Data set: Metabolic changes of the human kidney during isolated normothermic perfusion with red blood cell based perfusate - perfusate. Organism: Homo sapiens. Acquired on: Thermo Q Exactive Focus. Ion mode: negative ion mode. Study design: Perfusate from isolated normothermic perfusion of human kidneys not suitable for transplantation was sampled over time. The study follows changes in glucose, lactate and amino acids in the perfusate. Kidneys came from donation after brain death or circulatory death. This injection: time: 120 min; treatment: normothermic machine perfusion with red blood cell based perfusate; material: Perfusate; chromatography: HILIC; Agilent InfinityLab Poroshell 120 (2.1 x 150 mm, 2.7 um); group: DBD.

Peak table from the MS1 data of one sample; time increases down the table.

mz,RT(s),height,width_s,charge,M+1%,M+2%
129.019,101,1.9e5,25,-,-,-
217.878,101,1.0e5,13,-,-,-
105.019,101,6.1e4,11,-,-,-
147.004,101,4.5e4,17,-,-,-
148.970,101,3.5e4,22,-,-,-
219.875,101,3.3e4,12,-,-,-
414.115,101,3.3e4,6,-,-,-
244.897,102,8.5e4,10,-,-,-
360.115,102,7.7e4,17,-,-,-
116.071,102,4.1e4,30,-,-,-
160.106,102,3.5e4,10,-,-,-
143.991,102,3.4e4,13,-,-,-
174.059,102,3.2e4,8,-,-,-
101.981,102,3.9e4,13,-,-,-
200.858,102,3.1e4,10,-,-,-
115.004,103,2.5e5,23,-,-,-
127.001,103,2.2e5,20,-,-,-
92.034,103,1.6e5,32,-,-,-
118.004,103,4.1e4,26,-,-,-
214.021,104,7.1e4,10,-,-,-
292.115,104,3.1e4,18,-,-,-
190.859,104,1.6e5,8,-,-,-
192.856,104,1.1e5,8,-,-,-
247.892,104,7.8e4,6,-,-,-
105.019,104,5.7e4,18,-,-,-
262.827,104,3.2e4,8,-,-,-
220.873,105,9.5e4,6,-,-,-
344.037,105,5.3e4,7,-,-,-
213.784,105,3.9e4,10,-,-,-
163.008,105,3.7e4,26,-,-,-
136.863,106,1.5e5,22,-,-,-
230.869,106,3.2e4,14,-,-,-
195.850,106,4.9e4,6,-,-,-
171.831,107,8.2e4,11,-,-,-
235.808,107,7.5e4,8,-,-,-
233.810,107,5.7e4,8,-,-,-
143.868,107,5.2e4,6,-,-,-
237.804,107,4.0e4,6,-,-,-
209.949,107,3.0e4,8,-,-,-
193.854,107,2.1e5,6,-,-,-
